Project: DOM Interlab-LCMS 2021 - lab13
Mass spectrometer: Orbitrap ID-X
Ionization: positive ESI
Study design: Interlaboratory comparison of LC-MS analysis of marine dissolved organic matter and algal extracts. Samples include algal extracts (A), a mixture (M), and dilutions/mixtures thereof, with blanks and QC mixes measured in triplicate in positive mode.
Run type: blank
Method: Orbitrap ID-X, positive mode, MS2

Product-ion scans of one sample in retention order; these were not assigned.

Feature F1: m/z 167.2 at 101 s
85.0=100.00
103.1=21.46
121.1=11.00
57.0=8.58
126.1=5.39
57.1=5.24
144.1=4.09
75.1=4.03
107.2=3.85
149.2=3.57
149.2=3.29

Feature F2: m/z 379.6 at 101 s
250.3=100.00
232.3=73.54
251.3=16.15
233.3=14.89
173.5=5.91
105.1=5.52
71.2=3.99
204.3=3.79

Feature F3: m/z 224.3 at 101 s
114.1=100.00
160.1=56.35
132.1=49.73
224.4=35.42
142.1=35.38
93.2=20.29
165.2=14.79
73.0=10.35
121.2=8.59
155.1=6.43
57.0=6.26
183.2=6.18
79.1=6.03
91.0=5.79
156.1=5.29
58.1=4.86
201.2=3.76
91.1=3.73

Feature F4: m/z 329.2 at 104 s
283.2=100.00
227.1=87.84
265.1=41.41
255.1=33.33
99.1=23.30
209.1=14.10
173.5=13.31
237.1=6.77
238.1=6.11
284.2=5.76
173.5=5.26
329.5=4.96
250.2=4.85
244.1=4.32
306.2=3.96
306.2=3.59
256.2=3.04
175.2=3.04

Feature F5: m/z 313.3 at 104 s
267.2=100.00
249.1=74.17
193.1=49.73
211.1=44.63
85.0=39.09
221.1=29.96
173.5=27.34
91.1=20.94
239.2=19.37
175.1=17.14
268.2=9.25
290.2=7.83
272.2=6.71
285.2=6.27
149.2=5.90
216.1=5.06
103.1=4.93
221.1=4.85
268.2=4.66
291.2=4.51
169.3=4.41
231.1=4.25
88.4=4.14
66.2=3.85
82.8=3.65
263.6=3.48

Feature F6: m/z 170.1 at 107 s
149.1=100.00
126.1=38.94
131.1=37.89
108.1=30.15
72.0=22.68
90.0=15.25
109.2=5.12
91.0=5.11
73.0=4.18
72.1=3.92
93.1=3.58
89.2=3.51

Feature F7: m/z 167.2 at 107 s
85.0=100.00
103.1=21.88
121.1=10.66
57.0=8.09
57.1=4.97
107.2=4.30
144.1=4.21
126.1=4.12
149.2=4.05

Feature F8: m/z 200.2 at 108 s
115.1=100.00
56.0=50.93
136.1=47.09
159.1=35.13
97.1=31.45
91.0=13.18
108.1=9.69
118.1=8.15
154.1=7.72
73.0=7.65
129.1=7.24
126.1=6.01
177.1=5.79
173.5=4.11
200.3=3.66
114.1=3.38
200.4=3.16

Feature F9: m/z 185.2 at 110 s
85.0=100.00
103.1=20.96
144.1=11.04
121.1=10.75
118.1=9.09
126.1=8.54
117.1=5.16
57.0=5.04
162.2=4.95

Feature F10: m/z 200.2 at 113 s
115.1=100.00
56.0=45.00
136.1=23.28
159.1=20.73
154.1=16.48
177.1=11.38
138.1=9.55
129.1=8.90
91.0=6.91
73.0=6.42
118.1=5.21
108.1=5.21
97.1=5.00
126.1=5.00
132.1=3.84
173.5=3.77
147.1=3.49
136.1=3.03

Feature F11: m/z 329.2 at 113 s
265.1=100.00
209.1=65.82
237.1=33.11
247.1=26.81
99.1=25.71
227.1=19.60
283.2=13.51
191.1=13.44
238.1=9.77
255.1=7.24
329.5=6.83
173.5=6.68
266.2=5.74
219.1=5.01
177.2=3.97
220.1=3.27

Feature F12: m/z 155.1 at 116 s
73.0=100.00
114.1=88.96
91.0=78.96
132.1=54.25
155.3=18.76
109.1=13.50
73.1=12.20
155.1=5.90
114.2=4.11
55.1=3.40

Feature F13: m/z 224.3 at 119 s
114.1=100.00
160.1=60.25
132.1=51.95
224.3=48.12
142.1=36.87
93.2=29.79
165.2=18.18
73.0=11.21
121.2=10.66
79.1=9.17
58.1=7.24
183.2=7.23
57.0=7.13
155.1=6.39
91.0=6.29
156.1=6.07
91.1=5.33
201.2=4.10
60.1=4.04
178.1=3.96

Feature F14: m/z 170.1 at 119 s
115.1=100.00
129.1=58.64
56.0=35.11
97.1=29.15
170.3=20.39
147.1=12.77
129.1=6.35
93.1=6.12
170.3=5.36
106.1=4.85
129.1=4.62
55.1=4.34
170.3=3.95

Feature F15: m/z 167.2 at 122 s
85.0=100.00
103.1=25.20
121.1=10.80
57.0=6.30
107.2=5.42
79.1=4.68
144.1=4.61
57.1=4.50
149.2=3.83
149.2=3.71
167.3=3.45

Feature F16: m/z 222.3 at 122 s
222.3=100.00
112.1=84.47
140.1=49.83
119.2=48.39
58.1=41.70
178.3=40.09
135.2=29.98
91.1=22.84
163.2=22.30
158.1=21.14
130.1=15.76
118.2=13.56
141.1=13.00
222.4=10.10
163.2=7.92
173.5=7.40
59.1=6.00
222.4=5.76
140.1=5.70
113.1=5.55
96.1=5.32
181.3=4.97
71.0=4.45
107.2=4.17
117.1=3.90
112.9=3.82
58.9=3.78
75.9=3.77

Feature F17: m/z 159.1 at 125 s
56.0=100.00
115.1=64.40
73.0=35.64
136.1=20.74
91.0=17.40
154.1=14.84
118.1=12.47
115.1=10.17
114.1=9.67
126.1=9.33
95.2=8.75
159.3=8.20
91.1=7.28
64.0=6.65
142.9=6.43
78.8=6.37
52.7=6.11
81.1=5.83
131.2=5.78
142.8=5.75
79.6=5.62
51.6=5.38

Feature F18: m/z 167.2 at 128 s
85.0=100.00
103.1=24.52
121.1=12.32
57.0=9.37
57.1=6.29
126.1=5.35
144.1=5.14
149.2=3.76
107.2=3.74
75.1=3.52
121.2=3.50

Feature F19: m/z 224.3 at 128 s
114.1=100.00
142.1=59.42
224.4=42.24
93.2=27.32
160.1=24.15
165.2=17.49
132.1=16.28
121.2=10.89
98.1=9.83
57.0=9.52
79.1=7.68
73.0=5.92
58.1=5.88
91.1=4.04
91.0=3.88
156.1=3.30
60.1=3.22

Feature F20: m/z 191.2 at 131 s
106.1=100.00
150.1=39.75
150.2=11.72
173.5=9.55
191.3=8.86
168.1=7.84
145.2=5.59
146.8=5.14
131.2=4.93
122.2=4.87
135.6=4.32
119.9=4.29
105.2=4.13
152.2=3.89
89.4=3.87
51.6=3.64
72.7=3.56

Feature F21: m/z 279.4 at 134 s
279.4=100.00
219.3=44.07
149.2=12.37
234.2=9.91
172.1=7.71
216.1=3.51
216.2=2.71
173.5=2.56
201.2=2.18
57.1=2.03
257.2=1.49

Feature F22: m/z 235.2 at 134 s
194.1=100.00
171.1=36.40
189.1=34.89
212.2=27.54
114.1=16.25
235.4=4.71
235.4=3.98
173.5=3.69
175.2=3.46
133.2=3.42
235.4=3.37

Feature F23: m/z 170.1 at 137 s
115.1=100.00
129.1=36.79
56.0=33.30
147.1=25.85
170.3=15.76
138.1=9.09
147.1=5.66
92.1=4.41
97.1=4.24
93.1=3.82
112.1=3.33

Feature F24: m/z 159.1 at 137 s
56.0=100.00
115.1=54.35
73.0=33.79
136.1=22.81
91.0=21.00
97.1=13.51
108.1=9.62
95.2=8.01
92.2=7.58
59.1=7.12
154.1=7.10
57.2=6.82
72.0=6.82
77.0=6.57
152.9=6.25
57.2=6.09
71.1=6.06
83.4=5.72
52.6=5.68
81.4=5.44
71.3=5.36
96.8=5.28
57.5=5.18

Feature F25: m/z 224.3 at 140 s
114.1=100.00
224.3=56.49
160.1=55.86
132.1=49.98
142.1=34.91
93.2=33.33
165.2=22.19
121.2=13.89
73.0=11.85
79.1=9.11
57.0=7.72
58.1=7.24
156.1=6.53
183.2=6.49
91.1=5.86
91.0=5.80
155.1=5.80
60.1=4.35
201.2=3.79
178.1=3.26

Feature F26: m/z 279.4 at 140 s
279.4=100.00
219.3=32.74
149.2=14.95
201.2=11.94
216.1=9.83
172.1=8.79
234.2=2.65
216.2=2.47
188.1=1.60
173.5=1.36
279.5=1.28
220.3=1.19
57.1=1.00
198.1=0.99

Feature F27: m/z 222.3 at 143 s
222.3=100.00
112.1=58.98
58.1=56.64
119.2=53.17
178.3=43.21
130.1=36.23
135.2=34.79
91.1=34.40
158.1=34.13
163.2=25.59
140.1=18.42
113.1=11.35
173.5=10.58
118.2=9.23
59.1=8.51
222.4=8.26
222.4=8.16
159.1=7.78
71.0=7.50
55.0=5.76
141.1=5.53
204.3=4.79
154.1=4.45
64.4=4.24
107.2=4.01
128.6=3.91
132.4=3.79
71.0=3.76

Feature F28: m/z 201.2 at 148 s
132.1=100.00
150.1=46.14
114.1=28.17
178.2=20.54
160.1=17.71
156.1=16.43
123.2=15.71
95.2=13.61
151.2=11.85
178.1=11.40
116.1=11.15
115.1=10.63
133.1=9.70
173.5=9.52
134.1=8.34
56.0=8.27
115.1=7.79
81.2=7.69
73.0=7.59
173.2=7.56
142.1=6.05
119.2=6.03
201.2=5.73
137.2=5.06
91.0=4.86
116.1=4.61
155.1=4.19
67.1=3.96

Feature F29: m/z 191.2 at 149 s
106.1=100.00
150.1=30.83
150.2=25.27
191.3=9.63
173.5=9.38
168.1=8.56
191.3=7.43
145.2=6.26
91.0=5.59
191.3=4.87
65.2=4.58
53.4=4.28
83.1=4.26
88.5=4.24
140.1=4.22
81.8=4.19
94.1=4.17
131.2=4.17
91.5=4.14
163.3=4.06
64.2=4.05
132.1=3.79
66.7=3.79
117.7=3.71

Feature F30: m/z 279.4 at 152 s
279.4=100.00
219.3=45.19
149.2=15.77
172.1=11.00
234.2=10.53
216.1=3.93
216.2=2.88
173.5=2.39
220.3=1.83
57.1=1.81
201.2=1.72
239.2=1.50
206.1=1.49

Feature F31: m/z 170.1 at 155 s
115.1=100.00
129.1=60.16
56.0=39.09
97.1=27.98
170.3=18.25
147.1=16.63
106.1=5.51
138.1=5.37
129.1=5.14
170.2=5.09
170.3=4.90
129.1=4.68
93.1=3.92
170.3=3.72
55.1=3.50
77.6=3.06

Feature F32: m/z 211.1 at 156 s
129.1=100.00
115.1=86.96
147.1=36.38
97.1=22.34
188.1=17.63
56.0=15.23
173.5=10.41
151.3=8.28
211.3=8.17
81.2=8.07
95.2=7.84
126.1=7.43
146.2=7.43
147.2=7.21
133.2=7.18
126.2=6.44
211.4=6.33
109.2=5.81
149.2=5.77
93.2=5.71
151.2=5.65
211.3=5.65
107.2=5.42
170.1=5.33
69.1=5.24
112.1=5.11
170.3=5.10
89.1=5.09

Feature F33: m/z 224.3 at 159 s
114.1=100.00
224.4=69.43
160.1=55.42
132.1=50.63
93.2=43.97
142.1=35.28
165.2=29.71
121.2=18.51
79.1=13.78
73.0=11.32
58.1=9.57
91.1=8.04
57.0=6.95
91.0=6.77
155.1=5.96
156.1=5.79
60.1=5.39
183.2=5.23
201.2=4.31
119.2=4.05
95.1=3.23
178.1=3.17

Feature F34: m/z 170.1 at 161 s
115.1=100.00
129.1=43.07
56.0=29.71
147.1=24.56
170.3=12.66
147.1=6.77
138.1=6.68
97.1=5.67
170.3=5.25
93.1=5.21
170.3=3.29
111.2=3.23
55.1=3.14

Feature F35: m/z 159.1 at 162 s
56.0=100.00
115.1=65.14
73.0=24.89
91.0=18.05
114.1=11.25
136.1=10.33
126.1=9.78
154.1=8.39
108.1=7.18
159.3=6.89
72.0=6.80
135.6=6.40
159.3=6.02
138.1=5.82
63.5=5.73
56.4=5.56
58.7=5.27
116.6=5.23
121.2=5.16

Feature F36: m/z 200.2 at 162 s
115.1=100.00
56.0=46.00
136.1=40.82
159.1=33.59
97.1=27.88
91.0=11.36
154.1=10.47
73.0=8.70
108.1=8.26
118.1=6.74
129.1=5.72
126.1=4.67
200.4=3.92
177.1=3.81
90.0=3.63

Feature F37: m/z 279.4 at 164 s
279.4=100.00
219.3=45.36
149.2=15.42
234.2=10.06
172.1=7.50
216.1=3.39
173.5=3.04
216.1=2.78
57.1=2.34
201.2=1.43
279.5=1.37

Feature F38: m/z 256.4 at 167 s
89.1=100.00
239.4=69.58
133.2=53.17
256.5=14.21
177.3=10.12
133.0=7.09
234.2=6.01
195.3=5.83
173.5=5.32
206.1=5.02
172.1=4.71
151.2=4.65
173.5=3.98
229.2=3.84
85.0=3.09
128.8=3.09
209.3=3.05

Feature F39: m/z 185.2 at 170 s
85.0=100.00
103.1=21.45
144.1=13.35
121.1=10.12
126.1=7.55
118.1=5.50
162.2=4.34
117.1=4.09
57.0=3.56

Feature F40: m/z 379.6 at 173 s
250.3=100.00
232.3=75.54
251.3=20.59
233.3=10.33
71.2=7.89
105.1=4.94
316.2=4.30
173.5=4.13
173.5=4.04

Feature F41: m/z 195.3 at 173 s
114.1=100.00
195.3=43.53
73.0=41.06
89.1=40.01
138.2=38.53
91.0=24.26
132.1=18.81
110.1=17.77
133.2=11.94
113.1=9.42
72.0=8.96
195.3=8.32
135.2=5.92
110.2=5.83
173.5=4.83
136.2=4.43
173.1=3.86
93.2=3.77
135.2=3.39
131.1=3.28
81.2=3.05

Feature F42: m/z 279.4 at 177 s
279.4=100.00
219.3=43.53
149.2=16.72
234.2=12.18
172.1=11.94
216.1=4.61
173.5=2.47
216.2=2.40
201.2=1.98
57.1=1.94
173.5=1.80
279.5=1.66
257.2=1.48
239.2=1.40

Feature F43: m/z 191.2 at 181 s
106.1=100.00
150.1=25.59
168.1=16.78
150.2=15.52
173.5=11.13
191.3=8.78
149.2=5.63
191.3=5.02
117.1=4.64
111.0=4.24
168.1=4.14
169.2=3.74
163.7=3.74
94.0=3.61
53.0=3.47
164.0=3.37
55.1=3.19
68.7=3.08

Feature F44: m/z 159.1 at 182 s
56.0=100.00
115.1=64.06
73.0=25.10
91.0=22.90
154.1=14.86
136.1=14.83
95.2=12.21
131.2=7.85
128.9=7.34
72.0=6.99
159.3=6.75
129.1=6.62
95.0=6.02
58.1=5.90
159.2=5.81
96.2=5.75
56.7=5.41
58.3=5.35
54.3=5.31
94.0=5.31
52.4=5.29
68.3=5.18
156.6=5.15
85.6=4.80

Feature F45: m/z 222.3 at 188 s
222.3=100.00
58.1=47.56
119.2=47.53
178.3=38.35
135.2=31.15
112.1=29.05
163.2=26.39
91.1=23.60
130.1=18.69
158.1=18.15
140.1=11.44
173.5=11.43
118.2=8.45
113.1=8.18
222.4=5.54
107.2=5.17
222.4=4.14
159.1=4.10
181.3=3.83
71.0=3.74
218.3=3.59
60.1=3.59
155.0=3.21
148.3=3.18
102.0=3.16
141.1=3.02
53.7=2.94
144.7=2.94

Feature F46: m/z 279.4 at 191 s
279.4=100.00
219.3=46.58
149.2=15.05
234.2=10.70
172.1=7.60
173.5=4.98
216.1=4.15
216.2=2.34
57.1=1.97
201.2=1.96

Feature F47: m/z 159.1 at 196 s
56.0=100.00
115.1=52.98
91.0=24.83
73.0=19.48
136.1=16.74
154.1=14.60
95.2=10.53
159.3=9.57
118.1=9.44
126.1=7.97
109.1=7.00
97.1=6.71
80.3=6.46
113.3=6.10
82.4=6.05
95.3=6.05
151.0=5.98
159.2=5.80
132.1=5.71
71.3=5.55
114.1=5.52
132.6=5.49
108.1=5.45
51.5=5.41
68.5=5.34
127.4=5.32
111.7=5.17
53.5=5.16

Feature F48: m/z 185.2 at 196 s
85.0=100.00
103.1=22.01
144.1=11.47
126.1=8.14
121.1=7.92
118.1=4.54
57.0=3.15

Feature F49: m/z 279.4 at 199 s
279.4=100.00
219.3=39.28
149.2=14.99
234.2=12.60
172.1=7.56
216.1=4.57
173.5=3.52
216.2=3.02
206.1=2.12
57.1=2.01
201.2=1.91
173.5=1.40
220.3=1.39

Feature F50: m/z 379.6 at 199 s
250.3=100.00
232.3=87.26
251.3=18.02
233.3=14.64
173.5=8.61
71.2=8.02
105.1=5.24
204.3=4.79

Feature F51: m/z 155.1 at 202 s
114.1=100.00
73.0=96.97
91.0=81.64
155.3=61.57
132.1=57.23
73.1=32.32
114.2=25.54
109.1=19.13
155.1=10.85
55.1=7.66
109.2=7.35
95.1=7.15
95.2=7.15
83.2=6.52
67.1=6.37
155.2=5.59
97.2=4.85
61.9=3.79
87.4=3.58
98.2=3.44
98.6=3.40
50.5=3.35
82.4=3.26
